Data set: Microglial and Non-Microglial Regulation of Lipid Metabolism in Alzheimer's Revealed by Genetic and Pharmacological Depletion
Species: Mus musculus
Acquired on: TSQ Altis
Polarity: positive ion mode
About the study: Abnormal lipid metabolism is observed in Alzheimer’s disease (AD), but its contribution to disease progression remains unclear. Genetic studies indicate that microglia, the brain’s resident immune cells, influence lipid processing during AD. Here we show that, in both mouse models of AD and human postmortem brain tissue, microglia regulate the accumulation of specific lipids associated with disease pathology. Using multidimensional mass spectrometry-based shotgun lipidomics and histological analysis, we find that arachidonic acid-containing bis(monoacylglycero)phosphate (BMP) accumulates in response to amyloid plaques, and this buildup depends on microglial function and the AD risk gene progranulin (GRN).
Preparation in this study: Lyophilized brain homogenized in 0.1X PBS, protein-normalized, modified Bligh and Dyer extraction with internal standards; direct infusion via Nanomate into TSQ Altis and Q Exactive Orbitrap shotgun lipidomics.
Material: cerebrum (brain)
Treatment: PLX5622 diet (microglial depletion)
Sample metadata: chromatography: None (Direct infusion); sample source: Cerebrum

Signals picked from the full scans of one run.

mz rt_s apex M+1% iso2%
643.2 599 4.6e5 - -
960.6 599 4.2e5 - -
916.7 599 3.8e5 - -
908.4 599 3.5e5 - -
976.7 599 2.8e5 - -
868.5 600 5.7e5 - -
565.0 600 5.2e5 - -
884.6 600 5.1e5 - -
864.6 600 5.0e5 - -
896.5 600 4.9e5 - -
555.3 600 4.9e5 - -
946.7 600 4.3e5 - -
888.8 600 4.3e5 89 -
901.6 600 4.2e5 - -
895.6 600 4.1e5 - -
603.9 600 3.9e5 - -
578.3 600 3.4e5 - -
923.5 600 3.3e5 - -
893.7 600 3.1e5 - -
933.7 600 3.1e5 - -
583.4 601 5.2e5 - -
928.5 601 3.5e5 - -
927.8 601 3.0e5 - -
944.9 724 2.9e5 - -
724.3 725 1.7e6 - -
686.0 725 3.1e5 - -
963.7 725 3.0e5 - -
880.9 725 2.8e5 - -
907.0 726 2.7e5 - -
931.1 726 2.6e5 - -
846.4 727 5.3e5 - -
870.1 727 3.9e5 - -
720.8 727 2.7e5 - -
572.6 728 4.3e5 - -
729.0 728 3.4e5 - -
896.0 728 3.2e5 - -
559.7 728 3.2e5 - -
714.0 728 3.1e5 - -
968.5 728 2.6e5 - -
823.0 729 5.8e5 - -
